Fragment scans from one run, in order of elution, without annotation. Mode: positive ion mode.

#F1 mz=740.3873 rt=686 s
**major (> 20 %)** 740.388 389.185 302.162
**minor (≤ 20 %)** 738.659 737.372 728.905 719.368 709.761 670.855 619.963 569.307 489.755 489.253 467.243 446.227 409.207 377.178 371.180 313.679 296.146 235.129 103.062

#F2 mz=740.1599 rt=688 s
**major (> 20 %)** 740.156
**minor (≤ 20 %)** 737.557 702.688 670.425 664.756 621.409 612.400 554.858 512.997 512.840 495.813 488.976 438.278 437.187 409.756 389.242 377.754 369.191 342.212 322.697 269.165 230.980

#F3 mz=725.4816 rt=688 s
**major (> 20 %)** 725.480
**minor (≤ 20 %)** 706.469 706.334 698.531 689.177 666.182 603.722 583.878 563.358 554.362 537.327 497.896 471.301 467.297 438.265 409.267 389.247 353.226 351.718 342.212 313.197 216.915

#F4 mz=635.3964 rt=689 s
**major (> 20 %)** 635.397
**minor (≤ 20 %)** 633.414 633.365 632.412 582.700 573.180 553.857 513.292 511.303 509.250 496.299 495.254 469.941 382.224 358.196 331.056 305.213 291.210 188.995 163.020 162.986 158.951

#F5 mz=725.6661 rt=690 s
**major (> 20 %)** 725.662
**minor (≤ 20 %)** 685.297 679.296 651.802 640.273 603.781 583.256 554.237 525.219 505.227 467.694 467.200 435.859 429.684 409.671 400.185 371.153 351.141 344.347 235.133 186.075 80.037

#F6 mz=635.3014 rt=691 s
**major (> 20 %)** 635.301
**minor (≤ 20 %)** 633.305 608.239 603.473 598.279 541.905 509.198 501.266 437.703 437.121 431.013 369.099 364.174 255.000 232.046 226.975 226.888 225.176 178.860 156.951 112.002 90.958

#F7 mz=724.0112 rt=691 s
**major (> 20 %)** 720.909 711.584 692.306 679.320 656.683 621.265 525.221 524.201 505.224 467.702 467.207 447.189 438.188 409.850 409.670 396.832 391.167 342.139 201.092 186.080 133.051 117.066

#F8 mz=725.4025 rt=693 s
**major (> 20 %)** 725.401
**minor (≤ 20 %)** 714.836 700.069 699.383 612.839 605.325 584.315 583.312 525.287 497.760 467.742 467.249 448.234 438.748 438.227 409.216 380.189 322.160 248.795 175.110 117.076 115.057

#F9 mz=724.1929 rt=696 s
**major (> 20 %)** 721.974 720.153 679.463 583.402 554.376 525.854 512.013 505.339 496.836 496.348 468.324 447.293 438.796 409.774 409.285 389.257 380.766 351.235 206.140 124.088 117.095 115.076

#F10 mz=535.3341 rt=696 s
**major (> 20 %)** 535.334
**minor (≤ 20 %)** 533.325 518.352 475.419 401.124 365.190 349.048 313.128 301.227 263.026 257.134 255.053 250.867 235.029 215.121 199.056 195.070 185.089 184.883 184.079 174.017 90.978

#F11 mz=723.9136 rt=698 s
**major (> 20 %)** 699.534 670.503 563.422 554.934 525.402 505.384 467.851 467.353 448.334 447.326 445.322 438.826 438.324 409.798 380.792 380.277 371.278 351.757 351.256 322.234 157.138 87.920

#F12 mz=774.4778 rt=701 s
**major (> 20 %)** 774.481 726.123 725.782 437.162
**minor (≤ 20 %)** 769.112 754.940 748.442 741.865 738.826 736.963 687.072 612.277 553.340 519.310 481.266 409.229 395.252 313.180 288.171 229.150 137.094 94.062

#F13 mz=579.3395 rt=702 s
**major (> 20 %)** 579.336 327.231
**minor (≤ 20 %)** 496.832 466.235 441.186 328.320 328.224 316.015 273.066 260.922 256.067 208.887 203.084 189.030 185.041 184.018 183.064 165.109 155.033 150.097 148.979 117.090

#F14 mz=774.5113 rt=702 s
**major (> 20 %)** 774.513 772.765 759.535 759.289 748.710 739.232 726.482 697.796 620.392 605.413 512.322 459.290 453.289 416.920 410.262 402.252 380.266 371.211 342.254 175.130
**minor (≤ 20 %)** 273.697 176.975

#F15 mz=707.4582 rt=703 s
**major (> 20 %)** 707.454 568.876 467.290 409.258 380.236 371.742 297.182 163.003
**minor (≤ 20 %)** 705.802 705.452 704.204 692.664 656.683 554.343 547.354 525.349 523.474 415.926 409.771 390.907 380.725 225.125

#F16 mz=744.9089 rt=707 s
**major (> 20 %)** 744.906
**minor (≤ 20 %)** 741.322 737.674 725.558 709.392 696.767 525.897 525.392 496.884 496.354 493.704 493.395 482.692 468.344 467.352 438.826 438.325 435.324 409.302 380.282 313.228 163.089

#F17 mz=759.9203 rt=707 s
**major (> 20 %)** 759.917 409.304
**minor (≤ 20 %)** 757.592 726.035 679.522 673.456 642.092 613.458 581.433 554.421 547.417 518.388 499.037 496.358 439.336 433.311 430.654 393.985 342.248 317.187 171.898 117.098

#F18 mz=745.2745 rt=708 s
**major (> 20 %)** 745.278
**minor (≤ 20 %)** 743.683 743.600 743.346 696.302 680.545 613.007 612.506 554.440 526.319 513.414 496.906 466.552 438.351 437.351 411.312 371.287 351.191 267.093 223.154 186.147 168.132

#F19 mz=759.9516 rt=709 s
**major (> 20 %)** 759.957
**minor (≤ 20 %)** 757.856 756.619 756.524 739.621 729.304 728.853 721.080 703.349 664.054 622.973 525.915 495.350 489.379 447.345 438.849 433.327 379.278 375.291 278.971 255.188 157.124

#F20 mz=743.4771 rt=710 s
**major (> 20 %)** 741.433 740.200 739.959 583.872 563.348 554.850 551.472 525.317 496.800 487.318 467.291 447.265 438.256 409.243 389.231 380.727 322.182 313.184 244.153 157.097 115.072 99.075

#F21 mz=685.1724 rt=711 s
**major (> 20 %)** 685.173 683.627 683.407 682.411 682.170 681.916 681.674 641.411 621.379 583.359 576.339 553.341 517.306 474.292 467.273 409.237 395.999 343.205 322.185 292.183 102.060 89.055

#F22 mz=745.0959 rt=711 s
**major (> 20 %)** 745.094
**minor (≤ 20 %)** 743.413 737.413 732.877 729.668 728.427 718.031 525.294 496.265 467.259 447.252 435.902 423.214 409.221 395.226 389.207 380.719 351.191 340.904 331.177 307.911 175.110

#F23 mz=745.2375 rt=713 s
**major (> 20 %)** 745.235
**minor (≤ 20 %)** 743.558 742.572 693.266 679.512 583.935 582.430 563.416 526.397 505.375 496.871 496.367 467.349 447.365 447.332 438.822 409.298 389.283 380.278 273.188 233.193 117.100

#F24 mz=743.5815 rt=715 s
**major (> 20 %)** 741.272 740.052 739.044 699.521 679.525 526.891 525.425 505.381 496.363 467.850 467.346 447.332 409.304 389.279 380.276 371.254 351.248 273.714 215.175 186.138 117.101 87.051

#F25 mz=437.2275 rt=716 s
**major (> 20 %)** 437.228 327.245 255.080
**minor (≤ 20 %)** 434.358 373.256 343.181 325.234 302.154 300.093 259.113 230.186 223.114 221.025 213.181 193.026 166.112 165.069 148.998 141.138 140.084 135.014 124.099

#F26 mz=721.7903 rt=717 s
**major (> 20 %)** 721.787 718.526 674.159 671.008 655.806 554.415 525.887 495.358 467.353 435.323 409.300 117.098
**minor (≤ 20 %)** 718.790 696.138 641.980 619.782 583.938 554.951 528.034 351.746 168.120 148.993

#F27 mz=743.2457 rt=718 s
**major (> 20 %)** 739.549 737.563 728.563 726.745 679.510 612.454 563.408 525.390 506.373 505.373 496.756 496.368 467.344 438.822 438.320 409.786 409.300 351.244 331.765 233.191 186.142 117.100

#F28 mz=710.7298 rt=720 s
**major (> 20 %)** 710.733 708.234 707.223 612.921 583.380 554.884 409.264
**minor (≤ 20 %)** 707.319 691.979 691.735 683.650 536.346 525.371 524.848 487.197 467.324 464.300 415.969 355.739 345.263 267.849 116.084

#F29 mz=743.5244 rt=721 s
**major (> 20 %)** 741.905 740.531 737.511 699.480 677.249 583.895 583.401 525.355 505.336 447.303 438.291 409.772 409.264 408.276 389.252 380.748 371.235 351.722 351.230 247.844 187.142 186.125

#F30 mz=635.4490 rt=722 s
**major (> 20 %)** 635.455
**minor (≤ 20 %)** 633.441 621.404 554.871 521.877 509.307 467.315 440.300 432.175 380.895 325.090 313.176 309.021 218.992 217.093 217.040 207.203 189.020 162.994 158.971 90.978 83.048

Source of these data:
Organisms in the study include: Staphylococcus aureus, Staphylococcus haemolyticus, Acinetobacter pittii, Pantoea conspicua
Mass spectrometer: maXis
Method: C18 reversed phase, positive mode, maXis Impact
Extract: 50% methanol
Material: bacterial isolate extract
Dataset: Metabolome vs Metagenome Project
Keywords: Bacteria, ISS
